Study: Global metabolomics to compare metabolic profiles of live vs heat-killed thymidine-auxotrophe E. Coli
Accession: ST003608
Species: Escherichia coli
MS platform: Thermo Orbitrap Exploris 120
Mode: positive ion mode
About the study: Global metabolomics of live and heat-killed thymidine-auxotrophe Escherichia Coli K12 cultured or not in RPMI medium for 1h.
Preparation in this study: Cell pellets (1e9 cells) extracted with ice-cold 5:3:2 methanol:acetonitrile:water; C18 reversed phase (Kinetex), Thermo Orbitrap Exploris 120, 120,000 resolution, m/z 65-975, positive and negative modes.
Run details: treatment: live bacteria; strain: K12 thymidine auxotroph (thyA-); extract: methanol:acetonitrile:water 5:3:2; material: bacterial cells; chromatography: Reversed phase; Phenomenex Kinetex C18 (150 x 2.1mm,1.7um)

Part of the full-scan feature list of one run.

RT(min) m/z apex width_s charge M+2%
3.50 158.964 1.0e6 80 - -
3.50 158.154 2.0e5 62 - -
3.50 541.121 8.3e4 6 - -
3.50 241.120 4.1e4 17 - -
3.50 211.119 3.4e4 8 - -
3.50 112.520 9.8e4 2 - -
3.50 177.077 6.1e4 16 - -
3.50 788.233 4.2e4 13 - -
3.51 216.125 8.1e4 13 - -
3.51 214.108 5.3e4 1 - -
3.51 123.092 4.7e4 6 - -
3.51 203.104 4.6e4 9 - -
3.51 125.084 3.6e4 5 - -
3.51 129.004 3.4e4 4 - -
3.51 236.114 3.2e4 2 - -
3.51 709.515 9.1e4 11 - -
3.51 432.841 3.9e4 8 - -
3.51 128.144 3.4e4 9 - -
3.51 120.026 3.1e4 7 - -
3.52 470.436 9.7e4 8 1 -
3.52 218.104 5.3e4 17 - -
3.52 160.087 4.0e4 4 - -
3.52 70.065 3.7e4 6 - -
3.52 542.121 3.7e4 7 - -
3.52 154.117 3.6e4 10 - -
3.52 168.113 3.2e4 9 - -
3.52 782.189 6.1e4 3 - -
3.52 679.599 4.5e4 18 - -
3.53 644.591 3.1e4 2 - -
3.53 112.018 9.8e5 22 - -
3.53 90.977 9.5e5 4 - -
3.53 79.029 4.1e4 17 - -
3.53 789.234 3.3e4 8 - -
3.54 783.187 4.6e4 4 - -
3.54 776.233 3.3e5 4 1 53
3.54 781.188 9.2e4 4 - -
3.55 126.103 5.9e5 1 - -
3.55 122.071 4.5e5 1 1 -
3.55 87.092 2.7e5 5 - -
3.55 150.103 1.4e5 17 - -
3.55 120.056 1.3e5 29 - -
3.55 140.118 1.1e5 2 - -
3.55 137.082 1.1e5 14 - -
3.55 114.103 8.3e4 9 - -
3.55 181.108 8.0e4 18 - -
3.55 139.098 6.5e4 3 - -
3.55 155.118 5.7e4 17 - -
3.55 96.056 5.3e4 8 - -
3.55 191.093 4.8e4 13 - -
3.55 149.095 4.7e4 9 - -
3.55 162.090 4.5e4 10 - -
3.55 168.077 4.5e4 21 - -
3.55 211.119 3.7e4 2 - -
3.55 437.875 3.3e4 32 - -
3.55 76.039 8.6e4 8 - -
3.55 100.040 3.9e4 8 - -
3.56 385.178 8.3e4 10 1 -
3.56 139.123 3.2e4 4 - -
3.56 89.116 3.6e4 29 - -
3.56 732.518 3.1e4 6 - -
3.57 186.981 4.9e5 16 - -
3.57 163.112 9.2e4 81 - -
3.58 111.075 5.1e4 19 - -
3.58 108.056 4.9e4 8 - -
3.58 174.090 4.7e4 8 - -
3.58 147.067 4.6e4 8 - -
3.58 536.802 3.4e4 14 - -
3.58 113.107 1.1e5 2 - -
3.58 125.107 6.3e4 2 - -
3.58 558.857 3.5e4 21 - -
3.59 215.125 6.3e4 56 - -
3.59 162.086 3.7e4 2 - -
3.59 169.108 7.9e4 2 - -
3.59 211.119 3.9e4 5 - -
3.59 146.048 3.9e4 5 - -
3.59 87.055 3.2e4 5 - -
3.60 692.835 3.4e4 19 - -
3.61 88.076 9.5e4 39 - -
3.61 121.064 7.6e4 8 - -
3.61 230.140 4.8e4 41 - -
3.61 123.079 2.8e5 12 - -
3.61 202.109 2.1e5 9 1 -
3.61 188.093 1.3e5 8 - -
3.61 148.087 9.6e4 6 - -
3.61 208.156 6.5e4 2 - -
3.61 256.131 4.1e4 6 - -
3.61 164.082 3.6e4 2 - -
3.61 108.068 3.6e4 22 - -
3.61 125.084 3.4e4 4 - -
3.61 188.024 3.1e4 6 - -
3.62 163.098 6.7e5 8 1 -
3.62 97.076 6.7e5 6 1 -
3.62 126.103 5.5e5 4 - -
3.62 112.087 4.5e5 5 - -
3.62 128.118 4.4e5 5 1 -
3.62 153.114 4.4e5 5 - -
3.62 151.098 4.1e5 6 1 -
3.62 140.082 4.1e5 6 1 -
3.62 111.092 3.4e5 5 - -
3.62 165.113 3.2e5 18 - -
3.62 149.082 3.2e5 6 - -
3.62 136.087 3.1e5 6 - -
3.62 179.093 2.8e5 16 - -
3.62 129.066 2.6e5 5 - -
3.62 138.103 2.3e5 6 - -
3.62 167.129 2.2e5 4 - -
3.62 177.113 2.1e5 16 - -
3.62 190.109 2.0e5 8 - -
3.62 192.124 1.9e5 5 - -
3.62 95.061 1.7e5 12 - -
3.62 178.109 1.7e5 6 - -
3.62 204.124 1.4e5 8 - -
3.62 179.129 1.4e5 2 - -
3.62 131.082 1.3e5 5 - -
3.62 176.093 1.3e5 19 - -
3.62 206.140 1.2e5 5 - -
3.62 194.140 1.2e5 5 - -
3.62 164.043 1.1e5 24 - -
3.62 340.357 1.1e5 4 1 -
3.62 170.092 9.7e4 6 - -
3.62 115.087 9.5e4 12 - -
3.62 160.074 9.3e4 15 - -
3.62 154.098 8.9e4 4 - -
3.62 180.124 8.5e4 5 - -
3.62 152.118 8.5e4 9 - -
3.62 209.103 8.3e4 6 - -
3.62 96.068 7.9e4 6 - -
3.62 229.120 7.7e4 8 - -
3.62 219.135 7.5e4 2 - -
3.62 134.071 7.5e4 7 - -
3.62 231.135 7.3e4 7 - -
3.62 181.145 7.2e4 2 - -
3.62 176.106 6.6e4 12 - -
3.62 233.151 6.4e4 2 - -
3.62 191.129 6.3e4 5 - -
3.62 135.079 6.1e4 6 - -
3.62 243.136 5.9e4 5 - -
3.62 173.082 5.8e4 7 - -
3.62 164.118 5.8e4 2 - -
3.62 218.140 5.5e4 6 - -
3.62 220.156 5.5e4 14 - -
3.62 247.167 4.7e4 15 - -
3.62 220.119 4.3e4 5 - -
3.62 143.082 4.2e4 24 - -
3.62 142.061 3.8e4 19 - -
3.62 168.113 3.4e4 7 - -
3.62 270.146 3.3e4 6 - -
3.62 110.071 9.1e5 5 - -
3.62 279.093 2.7e5 73 - -
3.62 167.093 1.5e5 7 - -
3.62 115.050 1.5e5 6 - -
3.62 165.077 8.6e4 18 - -
3.62 140.068 8.3e4 6 - -
3.62 301.075 7.5e4 8 - -
3.62 159.067 5.2e4 16 - -
3.62 221.151 4.9e4 11 - -
3.62 208.119 4.9e4 5 - -
3.62 184.108 4.3e4 14 - -
3.62 245.151 4.3e4 6 - -
3.62 100.063 4.1e4 6 - -
3.63 99.055 9.9e5 3 - -
3.63 107.061 1.5e5 6 - -
3.63 128.082 9.1e4 6 - -
3.63 117.066 4.9e4 19 - -
3.64 90.977 8.9e5 3 - -
3.64 112.520 8.8e4 3 - -
3.64 178.134 3.3e4 2 - -
3.65 670.468 1.0e5 3 1 -
3.65 698.500 7.6e4 4 1 -
3.65 675.423 5.3e4 5 - -
3.65 67.799 3.5e4 7 - -
3.65 611.185 3.7e5 8 1 -
3.65 366.373 1.2e5 4 1 -
3.65 166.097 1.0e5 25 - -
3.65 258.146 3.7e4 18 - -
3.65 194.092 3.5e4 6 - -
3.66 90.977 1.1e6 1 - -
3.66 217.120 2.0e5 1 - -
3.66 689.496 4.5e4 3 - -
3.66 119.086 3.3e4 4 - -
3.67 610.184 8.0e5 9 - -
3.67 173.078 1.4e5 89 - -
3.67 613.182 1.0e5 8 1 -
3.67 369.428 3.7e4 5 - -
3.67 195.102 3.2e4 2 - -
3.67 326.877 1.9e5 45 - -
3.67 335.306 3.2e4 5 - -
3.67 137.115 3.2e4 3 - -
3.68 273.167 3.4e4 75 - -
3.69 99.055 1.0e6 2 - -
3.69 773.275 8.5e4 16 - -
3.69 119.037 5.1e4 18 - -
3.69 394.864 4.9e4 5 - -
3.69 100.063 3.3e4 1 - -
3.69 252.876 1.3e5 4 - -
3.69 368.425 1.1e5 38 - -
3.69 446.810 6.7e4 3 - -
3.69 588.798 6.2e4 4 - -
3.69 82.048 5.6e4 18 - -
3.69 384.835 5.0e4 5 - -
3.69 165.925 4.2e4 27 - -
3.69 583.879 3.9e4 3 - -
3.69 666.814 3.7e4 3 - -
3.69 733.646 3.6e4 6 - -
3.69 143.082 3.4e4 2 - -
3.69 550.629 2.2e5 36 1 -
3.69 626.844 1.0e5 3 - -
3.69 694.832 7.0e4 3 - -
3.69 643.588 6.5e4 14 - -
3.69 553.390 6.5e4 4 - -
3.69 233.913 6.3e4 3 - -
3.69 456.839 6.1e4 4 - -
3.69 298.882 4.5e4 15 - -
3.69 598.827 4.2e4 4 - -
3.69 582.785 4.1e4 3 - -
3.69 698.474 4.1e4 5 - -
3.70 286.907 2.6e5 3 - -
3.70 462.852 1.2e5 4 - -
3.70 772.274 1.2e5 18 - -
3.70 437.875 1.1e5 3 - -
3.70 520.811 1.0e5 5 - -
3.70 379.916 9.3e4 3 - -
3.70 391.284 9.0e4 3 - -
3.70 311.929 8.7e4 4 - -
3.70 774.273 7.0e4 6 - -
3.70 301.900 6.7e4 3 - -
3.70 698.256 5.7e4 4 1 -
3.70 442.794 5.1e4 3 - -
3.70 697.654 4.8e4 5 - -
3.70 353.901 4.8e4 2 - -
3.70 310.835 4.8e4 3 - -
3.70 514.797 4.7e4 4 - -
3.70 495.834 4.5e4 3 - -
3.70 359.859 4.5e4 3 - -
3.70 368.794 4.3e4 2 - -
3.70 666.604 4.2e4 35 - -
3.70 178.123 4.0e4 4 - -
3.70 641.838 3.9e4 2 - -
3.70 646.757 3.7e4 3 - -
3.70 531.408 3.6e4 3 - -
3.70 522.807 3.5e4 3 - -
3.70 650.772 3.4e4 2 - -
3.70 333.146 3.3e4 3 - -
3.70 284.910 7.0e5 4 - -
3.70 624.848 3.1e5 4 - -
3.70 243.942 2.2e5 4 - -
3.70 107.967 1.8e5 6 - -
3.70 760.822 1.5e5 3 - -
3.70 606.787 1.2e5 2 - -
3.70 320.864 1.2e5 4 - -
3.70 148.935 1.2e5 4 - -
3.70 276.878 1.2e5 4 - -
3.70 684.803 1.2e5 3 - -
3.70 242.848 1.0e5 5 - -
3.70 530.839 9.2e4 4 - -
3.70 740.765 8.6e4 2 - -
3.70 447.904 8.6e4 3 - -
3.70 388.851 8.1e4 4 - -
3.70 378.822 7.3e4 3 - -
3.70 369.888 7.2e4 3 - -
3.70 404.821 6.4e4 2 - -
3.70 505.863 6.3e4 4 - -
3.70 427.846 6.2e4 3 - -
3.70 510.781 5.9e4 3 - -
3.70 573.850 5.8e4 2 - -
3.70 196.865 5.6e4 4 - -
3.70 662.748 5.5e4 2 - -
3.70 512.779 4.8e4 2 - -
3.70 426.218 4.5e4 31 - -
3.70 656.786 4.4e4 3 - -
3.70 139.087 4.3e4 15 - -
3.70 582.863 4.1e4 2 - -
3.70 563.821 4.0e4 2 - -
3.70 724.773 3.7e4 3 - -
3.70 876.740 3.4e4 2 - -
3.71 420.885 1.1e6 4 1 33
3.71 116.144 8.1e5 3 1 -
3.71 498.901 6.2e5 4 - -
3.71 80.948 4.1e5 3 - -
3.71 206.894 3.5e5 4 - -
3.71 546.831 3.5e5 3 - -
3.71 229.137 3.0e5 4 - -
3.71 354.895 3.0e5 3 - -
3.71 208.891 2.7e5 3 - -
3.71 164.143 2.6e5 7 - -
3.71 274.881 2.5e5 3 - -
3.71 402.824 2.3e5 3 - -
3.71 400.827 2.1e5 3 - -
3.71 682.806 1.9e5 3 - -
3.71 141.102 1.8e5 16 - -
3.71 604.790 1.6e5 2 - -
3.71 538.799 1.6e5 3 - -
3.71 332.840 1.2e5 4 - -
3.71 164.120 1.1e5 2 - -
3.71 672.778 1.1e5 2 - -
3.71 664.746 9.8e4 2 - -
3.71 390.799 9.6e4 2 - -
3.71 118.123 9.3e4 2 - -
3.71 471.105 9.3e4 3 - -
3.71 596.758 9.2e4 2 - -
3.71 167.118 9.1e4 6 - -
3.71 818.781 8.7e4 3 - -
3.71 594.761 8.2e4 2 - -
3.71 239.175 7.0e4 8 - -
3.71 171.993 6.7e4 2 - -
3.71 324.808 6.3e4 2 - -
3.71 192.138 6.1e4 4 - -
3.71 368.871 5.9e4 2 - -
3.71 200.143 5.8e4 2 - -
3.71 86.097 5.8e4 4 - -
3.71 138.907 5.5e4 2 - -
3.71 166.123 5.4e4 4 - -
3.71 336.834 5.3e4 2 - -
3.71 732.733 5.3e4 3 - -
3.71 886.768 5.2e4 3 - -
3.71 762.819 4.7e4 2 - -
3.71 230.894 4.6e4 3 - -
3.71 204.175 4.6e4 5 - -
3.71 530.768 4.6e4 2 - -
3.71 166.117 4.6e4 7 - -
3.71 518.742 4.5e4 1 - -
3.71 426.830 4.4e4 2 - -
3.71 666.743 4.3e4 2 - -
3.71 878.737 4.2e4 2 - -
3.71 482.838 4.2e4 2 - -
3.71 146.118 3.8e4 1 - -
3.71 255.232 3.4e4 39 - -
3.71 152.143 3.3e4 2 - -
3.71 352.898 1.1e6 4 - -
3.71 176.143 7.7e5 10 1 -
3.71 488.873 7.5e5 4 - -
3.71 410.856 5.9e5 3 - -
3.71 478.844 4.8e5 3 - -
3.71 556.860 4.5e5 4 1 33
3.71 413.266 3.8e5 2 1 -
3.71 342.869 3.7e5 4 - -
3.71 412.853 3.7e5 3 - -
3.71 136.112 3.3e5 10 - -
3.71 480.841 2.8e5 3 - -
3.71 490.869 2.5e5 4 - -
3.71 223.180 2.4e5 2 - -
3.71 344.866 2.4e5 4 - -
3.71 634.876 2.4e5 4 - -
3.71 692.835 2.2e5 3 - -
3.71 470.812 2.1e5 3 - -
3.71 468.815 2.1e5 2 - -
3.71 548.828 2.0e5 3 - -
3.71 194.118 2.0e5 2 - -
3.71 123.964 1.9e5 2 - -
3.71 536.802 1.7e5 3 - -
3.71 616.816 1.6e5 3 - -
3.71 174.128 1.5e5 15 - -
3.71 674.774 1.4e5 2 - -
3.71 82.945 1.3e5 3 - -
3.71 202.159 1.3e5 2 - -
3.71 103.956 1.3e5 4 - -
3.71 750.794 1.2e5 3 - -
3.71 232.897 1.2e5 3 - -
3.71 676.491 1.1e5 5 - -
3.71 752.790 1.1e5 3 - -
3.71 392.796 1.0e5 2 - -
3.71 178.159 1.0e5 7 - -
3.71 696.651 9.9e4 5 - -
3.71 528.771 9.4e4 2 - -
3.71 105.954 9.0e4 3 - -
3.71 108.081 8.6e4 3 - -
3.71 526.774 8.1e4 2 - -
3.71 770.851 8.0e4 4 - -
3.71 742.762 7.8e4 2 - -
3.71 190.159 7.5e4 5 - -
3.71 310.913 7.5e4 2 - -
3.71 458.786 7.2e4 2 - -
3.71 257.168 7.1e4 2 - -
3.71 472.809 6.8e4 2 - -
3.71 135.067 6.6e4 3 - -
3.71 820.779 6.2e4 2 - -
3.71 198.862 6.1e4 3 - -
3.71 504.846 5.9e4 2 - -
3.71 164.107 5.7e4 3 - -
3.71 586.729 5.7e4 2 - -
3.71 469.329 5.4e4 2 - -
3.71 394.793 5.3e4 3 - -
3.71 888.766 5.2e4 2 - -
3.71 473.103 5.0e4 6 - -
3.71 346.863 4.9e4 3 - -
3.71 186.009 4.5e4 2 - -
3.71 322.811 4.4e4 1 - -
3.71 244.845 3.4e4 6 - -
3.71 167.154 3.2e4 24 - -
3.72 118.086 4.8e5 2 - -
3.72 566.889 4.2e5 4 1 -
3.72 121.966 2.9e5 4 - -
3.72 614.819 2.6e5 3 - -
3.72 242.925 2.3e5 3 - -
3.72 702.864 1.7e5 4 - -
3.72 82.053 1.5e5 4 - -
3.72 334.837 1.2e5 3 - -
3.72 158.096 1.1e5 2 - -
3.72 828.810 1.0e5 3 - -
3.72 378.900 8.8e4 2 - -
